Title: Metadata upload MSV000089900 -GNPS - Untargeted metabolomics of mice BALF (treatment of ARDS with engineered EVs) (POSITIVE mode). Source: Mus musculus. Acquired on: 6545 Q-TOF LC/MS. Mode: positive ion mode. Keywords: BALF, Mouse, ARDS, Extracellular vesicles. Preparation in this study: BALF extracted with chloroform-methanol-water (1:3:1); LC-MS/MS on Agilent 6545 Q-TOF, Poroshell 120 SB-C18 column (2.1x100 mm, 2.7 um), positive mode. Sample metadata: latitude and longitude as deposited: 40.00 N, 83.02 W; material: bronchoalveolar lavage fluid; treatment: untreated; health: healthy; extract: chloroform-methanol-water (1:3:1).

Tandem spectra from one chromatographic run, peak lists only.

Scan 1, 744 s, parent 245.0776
**TOP** 84.9592 125.0337 140.9497 167.9966 183.0109 194.8585 202.2118 204.8880 208.9232 227.0471
**HIGH** 183.0356 189.0912 195.1527 213.0069 227.2187 227.8429 242.9160
**MID** 56.0640 141.0017 188.0327 195.1781 226.9050

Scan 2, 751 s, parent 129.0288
**TOP** 97.0041
**HIGH** 79.0135
**MID** 56.9410 64.9943 68.9829 84.9601 96.9356 100.9332 109.0249

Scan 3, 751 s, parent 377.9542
**TOP** 377.9529
**LOW** 100.1115 367.0984 368.4136 369.9694

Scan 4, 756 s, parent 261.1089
**TOP** 84.9601 113.0265 210.9232 211.9533 261.1058
**HIGH** 116.9984 129.0910 136.9316 214.2116 214.9126 216.8748 229.0274
**MID** 173.9053 212.0162 217.0476 229.0695

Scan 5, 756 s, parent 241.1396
**TOP** 81.0689 209.0595 211.0604 223.1272 241.1406
**HIGH** 70.9783 84.9604 85.9602 166.8846 176.9524 186.9456 188.9032 190.9386 199.0022 204.9787 208.9098
**MID** 175.2067 211.1239

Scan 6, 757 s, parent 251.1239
**TOP** 251.1243
**MID** 191.1061 204.9939 219.0141
**LOW** 71.0834 218.9157 233.1509

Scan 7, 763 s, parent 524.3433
**TOP** 524.3438
**LOW** 376.2114 446.8250 481.0734 488.9625 490.4019 491.8033 493.0579 506.8440 506.9467 507.0775 511.8070 515.3334

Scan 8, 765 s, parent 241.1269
**TOP** 84.9594 95.0071
**HIGH** 130.9418 165.1865 194.9693 209.1091 222.9803 223.1880
**MID** 170.9666

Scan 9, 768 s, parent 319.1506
**TOP** 319.1509
**MID** 60.0810 231.1137 286.8910 287.0787 287.1107
**LOW** 141.0714 188.2378 252.2347 254.8126 255.0937 273.0241 285.9712 286.9285 287.2834 287.9688 289.3211 292.9001 300.8932 300.9692 301.1914 303.8832

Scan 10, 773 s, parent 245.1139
**TOP** 183.0142
**HIGH** 84.9605 88.0371 114.9518 118.9881 153.0013 157.0528 170.1152 180.8764 181.0860 189.1002 201.0570 245.1115
**MID** 79.0549 113.9736 226.9049 227.1406
**LOW** 183.0597

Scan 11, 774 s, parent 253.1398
**TOP** 253.1396
**HIGH** 220.9344
**MID** 142.1164 167.1434 193.1208 216.8692 217.0103 217.1317 220.9694
**LOW** 220.8526 221.0223 225.2210 227.9014 235.0165 235.0918 235.1098 243.0325 250.8249

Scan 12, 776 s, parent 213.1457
**TOP** 213.1447
**MID** 131.0061 180.9430 194.9912 195.0917
**LOW** 118.9437 131.0447 151.8876 163.0113 180.9718 181.0532 195.0424

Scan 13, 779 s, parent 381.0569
**TOP** 110.0612 177.0872 235.9937 265.0285 331.4095 337.0150 363.2077
**HIGH** 83.0071 207.1363 210.9190 211.1297 266.8935 289.8769 291.1506 293.1591 295.9294 299.8616 340.9978 345.2089 349.1868 355.7100 363.1752

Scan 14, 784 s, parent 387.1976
**TOP** 387.1969
**MID** 57.0328 60.0544 111.0051 135.0763 227.1788 230.1268 231.0809 235.1207 243.0676 265.1296 280.9310 294.1841 299.1205 299.1828 310.8157 322.9642 323.1722 330.8427 336.8833 337.1618 355.1807

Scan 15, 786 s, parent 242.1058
**TOP** 84.9585
**HIGH** 70.9781 111.9925 114.0969 179.0822 192.9367 205.9104 212.2367 225.1761
**MID** 132.0851 142.0838 160.0329 166.9419 168.1255 171.0482 177.9756 192.0008 202.1199 212.0794 224.9634 227.1364
**LOW** 211.8821

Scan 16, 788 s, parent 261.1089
**TOP** 261.1110
**HIGH** 84.9606 85.0623 106.0874 118.9425 136.9286 148.8339 163.1081 187.0027 190.8913 196.8518 196.9919 201.0341 203.9117 208.9296
**MID** 101.0090 128.9644 139.0699 167.0894 179.0072 217.1088
**LOW** 171.8201

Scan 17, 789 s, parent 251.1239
**TOP** 251.1242
**MID** 181.0548 218.9785 219.0629 219.9036 235.0941 242.0482
**LOW** 114.9956 193.1168 204.9862 218.9005 219.0139 219.1157 220.7786 232.9295 233.9536 235.0341

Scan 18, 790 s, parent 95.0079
**TOP** 95.0081
**MID** 75.0003 92.9920
**LOW** 85.9873 93.0221

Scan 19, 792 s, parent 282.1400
**TOP** 282.1361
**HIGH** 250.1779 264.1229
**MID** 162.0579 175.9804 201.9580 210.1113 222.1504 264.1413
**LOW** 159.8910 190.9041 210.1402 218.9449 232.9595 250.2967 275.7065

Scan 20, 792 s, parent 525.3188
**TOP** 282.1367 525.3177
**MID** 58.0632 266.1696 282.2003 283.1401

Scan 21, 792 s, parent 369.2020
**TOP** 130.1601 214.2511 369.2031
**HIGH** 57.0678 83.0841 86.1036 309.2048
**MID** 71.0847 85.0970 95.0814 121.0987 163.0374 183.0770 200.9313 233.1490 239.1572 252.0755 257.2550 288.0116 290.7950 290.8954 304.9076

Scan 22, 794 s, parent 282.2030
**TOP** 250.1766
**HIGH** 282.2035
**MID** 216.1027 251.1788 264.1215
**LOW** 238.1461

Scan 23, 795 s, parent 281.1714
**TOP** 281.1722
**MID** 169.0840 230.0995 248.8887 248.9194 248.9648 248.9887 249.1069 249.9124 249.9966 250.1708 256.0525 262.8681 265.9475
**LOW** 169.1098 176.0712 192.1747 216.1934 220.0036 244.9432 256.0862 260.9955

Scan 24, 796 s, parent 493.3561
**TOP** 250.1781 266.1700
**MID** 108.0787 218.1010 310.8820
**LOW** 83.0075 170.9579 266.2307 428.9773 470.2432

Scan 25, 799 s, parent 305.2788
**TOP** 210.1859 224.9368 242.2079
**HIGH** 60.0809 80.9468 83.0515 109.0997 149.1255 150.9476 172.9728 175.1456 177.9517 198.9973 211.1690 228.1989 249.1878 266.1390
**MID** 224.9641 227.0940 238.8252 255.1228 270.2360

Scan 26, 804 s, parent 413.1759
**TOP** 105.0700
**HIGH** 121.0643 301.1396
**MID** 89.0391 143.0483 163.0695 189.0144 210.1261 284.0667 298.0771 364.9809 379.2173 380.9852 413.1763
**LOW** 81.0680 154.9786

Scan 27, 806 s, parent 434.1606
**TOP** 434.1596
**MID** 366.1682
**LOW** 53.0104 128.8866 228.1269 276.1059 296.2243 374.2997 381.2265 385.2075 388.1745 389.1850 398.8762 403.0116 416.2257 418.1837 424.8517

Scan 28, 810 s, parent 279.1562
**TOP** 196.8921 279.1552
**HIGH** 58.9579 135.0782 148.9895 151.1095 157.8940 158.9100 188.9232 189.8740 192.8790 200.0667 200.8949 203.0635 208.9310 214.8656 214.9178 221.0944 228.9102 232.9540 242.9195 247.1740

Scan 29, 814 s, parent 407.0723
**TOP** 389.2242
**HIGH** 71.0861 115.0356 167.0684 198.9397 205.1210 237.1073 249.1050 281.8594 301.0406 303.1084 307.1519 309.1011 324.9536 327.9857 332.1790 345.2435 347.1747 349.2841 351.1194 357.1945 360.3097

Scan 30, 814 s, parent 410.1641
**TOP** 410.1646
**MID** 387.1728
**LOW** 217.1399 301.0974 315.3150 346.8388 377.8738 378.1083 378.8087 378.8510 379.0519 391.9433 392.1767 394.3788 407.9819

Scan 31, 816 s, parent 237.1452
**TOP** 84.9605 149.0234 204.9798
**HIGH** 57.0684 69.0684 137.1276 163.0368 172.9303 177.1266 190.9399 191.0925 192.9367 205.9323 218.9399 219.1221 237.1423
**MID** 84.9817 88.9770
**LOW** 109.8964 218.9660

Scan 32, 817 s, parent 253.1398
**TOP** 84.9581 95.0873 98.9863 174.9530 177.0169 220.9886 253.1411
**HIGH** 140.9827 158.9682 159.0792 178.1316 183.1370 189.9413 189.9683 193.9471 202.9146 206.8988 206.9743 216.9341 217.0896 234.9335 238.1577

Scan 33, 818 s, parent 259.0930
**TOP** 70.9792 194.9071 195.9091 208.0288 259.0909
**HIGH** 84.9593 88.9645 121.0324 121.0977 154.0494 179.0672 180.9624 181.0503 194.8584 194.9435 195.0671 198.9112 208.9837 209.0840 226.9827
**MID** 96.9186 136.8523

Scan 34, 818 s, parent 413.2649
**TOP** 301.1393 413.2684
**MID** 85.0264 85.1037 174.8604 189.0120 210.1457 237.0804 251.0033 253.0832 279.1921 283.1744 314.2932 346.9705 355.1544 395.1485
**LOW** 309.0949 318.1724 319.9663 357.1145 368.1725 395.2380

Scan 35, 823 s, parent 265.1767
**TOP** 265.1768
**HIGH** 232.9588 232.9852 233.0308 237.9833 254.9482
**MID** 149.0917 173.1317 233.0454 247.0089 248.9432
**LOW** 176.8183 205.2077 248.9649 249.1956 255.0130

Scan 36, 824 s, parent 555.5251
**TOP** 282.2593 555.5255
**MID** 256.2622 281.2620

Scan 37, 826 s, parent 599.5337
**TOP** 282.2601
**MID** 283.2599 326.2838 581.5259
**LOW** 300.2671 313.6806

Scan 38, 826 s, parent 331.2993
**TOP** 331.2990
**MID** 181.0861 299.1171 316.0589
**LOW** 113.0739 241.1098 267.1644 281.9741 282.2586 285.1410 286.2554 298.8706 298.9244 299.1617 299.9442 300.1127 300.3707 306.0424 312.8993 315.0867

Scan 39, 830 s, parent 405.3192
**TOP** 405.3223
**MID** 388.1787 389.0519
**LOW** 288.9147 294.7966 300.2836 325.2676 327.2680 340.9240 345.0536 358.8701 359.1743 370.3227 372.8642 372.8918 372.9420 373.1619 373.3248 373.8957 374.0241 374.0844 388.2162

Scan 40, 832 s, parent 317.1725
**TOP** 256.2632 299.1605
**HIGH** 281.2631
**MID** 70.0623 88.0732 102.0907 113.0749 204.1809 227.1010 254.0319 271.1732 274.2668 282.2603 299.1992 299.2698 300.1651 317.1682
**LOW** 199.0607

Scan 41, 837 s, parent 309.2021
**TOP** 245.1474 277.1773 309.2010
**HIGH** 55.0510 57.0677 82.9440 165.1198 217.1462 221.0736 231.0128 236.1165 244.9928 245.9533 259.9503 273.1849
**MID** 64.9749 176.9869 212.9835 261.9019 276.9381 278.3393 291.1635

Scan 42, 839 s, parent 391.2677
**TOP** 149.0226
**MID** 57.0678 71.0859 167.0316 255.1315 270.2371 279.8984
**LOW** 121.0260 195.1004 331.1885

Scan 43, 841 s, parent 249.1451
**TOP** 56.0494 84.9581 249.1429
**HIGH** 58.9594 175.0898 185.9911
**MID** 175.9967

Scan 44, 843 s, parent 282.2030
**TOP** 282.2025
**MID** 193.1205 218.0170 247.1300 249.9156 250.1823 267.0941
**LOW** 218.7814 219.9796 250.0494 250.1360 250.8579 250.9104 250.9959 251.0250 262.9891 266.9773 267.1645

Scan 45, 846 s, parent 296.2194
**TOP** 264.1924
**HIGH** 217.1032 238.9177 296.2173
**MID** 71.0833 78.0044 84.9562 128.0628 133.0256 139.1099 161.0588 199.0740 201.9799 203.1755 218.1108 218.9614 233.0975 238.1497 245.9668 260.1724 261.2177 265.1887

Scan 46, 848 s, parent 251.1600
**TOP** 84.9569 147.9316 158.9612 168.9850 173.9561 234.0124 251.1575
**HIGH** 69.0327 116.9274 123.0794 124.0844 200.9238 200.9574 219.1365 233.1999 233.9259
**MID** 81.0682 147.9603 186.8458 218.9048 242.8486
**LOW** 169.0460

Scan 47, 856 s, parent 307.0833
**TOP** 160.9914
**HIGH** 251.0222
**MID** 87.0414 109.1006 126.0116 137.0568 205.0166 249.1846 270.9099
**LOW** 149.0574 224.9681 233.0131 242.9294 289.1734

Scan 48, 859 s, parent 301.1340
**TOP** 127.0063
**MID** 60.0453 67.0528 84.9562 88.9778 97.1012 111.1146 137.0977 139.0787 173.0115 183.1740 194.8818 203.8609 213.0774 223.0899 225.0832 238.1759 240.2329 255.1227 256.9336 263.1646 283.1027

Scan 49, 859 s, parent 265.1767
**TOP** 265.1784
**MID** 99.0795 122.0675 204.8852 233.0253 233.0754 240.8905 249.0691
**LOW** 99.1143 122.0884 205.0052 215.9189 220.0020 220.1302 228.9248 232.1666 232.8962 232.9595 232.9860 233.1124 248.1790 249.1054

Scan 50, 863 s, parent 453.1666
**TOP** 453.1654
**HIGH** 351.1596 407.2253
**MID** 295.0972 397.1696
**LOW** 258.1538 316.8939 323.2133 341.1020 343.8758 352.1628 421.1991 421.2250

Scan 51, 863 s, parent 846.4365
**TOP** 119.0847 415.2095
**HIGH** 135.0793
**MID** 281.1375 416.2133
**LOW** 69.0337

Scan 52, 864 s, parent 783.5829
**TOP** 369.3824
**HIGH** 119.0852 135.0782
**MID** 370.3844 484.2982
**LOW** 437.1902 686.1652

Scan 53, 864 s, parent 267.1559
**TOP** 125.0616 139.0148 156.9631 199.9876 216.9365 222.8866 225.1815 267.1530
**HIGH** 104.0632 137.0963 219.1225 249.1438 250.1378
**MID** 111.8909 119.9222 216.9810 219.1517 222.9388

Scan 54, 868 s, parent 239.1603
**TOP** 57.0338 69.0681 83.0867 129.0170 239.1589
**HIGH** 57.0680 105.0338 110.1052 154.9376 174.9573
**MID** 69.0991 84.9560 136.9908 183.0788 220.9224

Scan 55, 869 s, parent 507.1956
**TOP** 507.1949
**HIGH** 317.1017
**MID** 87.0454 368.8011 373.1228 378.0576 396.9690 422.8180 451.1901 470.8661 471.1100
**LOW** 239.0479 273.1158 342.8708 373.2325 427.3283 447.2734 463.1894 464.1954 475.3560 489.2375 489.2691

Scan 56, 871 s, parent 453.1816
**TOP** 453.1846
**HIGH** 351.1603 397.1688 407.2229
**MID** 275.1014 295.0993 319.0846 393.2601
**LOW** 62.9814 97.1001 161.0273 193.1149 217.1276 231.0872 240.0843 316.8425 317.1895 319.1113 375.2500 382.8531 389.0797 443.7255

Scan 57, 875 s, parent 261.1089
**TOP** 261.1103
**HIGH** 130.9451 201.0373 204.9728 206.9865 210.9079 229.0353 243.0237
**MID** 58.0727 71.0849 90.9731 149.0189 155.1037 178.8806 197.0630 197.0814 201.0010 209.1443 245.1311
**LOW** 84.9116 104.9484 197.8989

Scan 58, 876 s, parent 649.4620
**TOP** 649.4631
**MID** 303.1231 413.2639 597.5920 631.3853
**LOW** 281.1938 283.1829 333.0957 337.2023 365.1341 381.9593 391.3601 404.2738 423.4282 430.1917 596.2700 617.1182 617.2042 618.4413 623.9371 626.8272 646.4609

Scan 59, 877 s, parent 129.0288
**TOP** 129.0293
**HIGH** 97.0037
**MID** 84.9580 100.9323
**LOW** 87.0767 109.0218 115.0104

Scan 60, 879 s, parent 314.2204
**TOP** 135.0800 136.0818
**HIGH** 70.0737 92.0562 96.0501 105.0353 121.0977 138.0902 156.0659 176.1141 179.1383 183.0595 191.1400 192.1423 214.9117 233.1896 236.8506 254.9927 262.9805 279.2277 296.8840
**MID** 281.9398
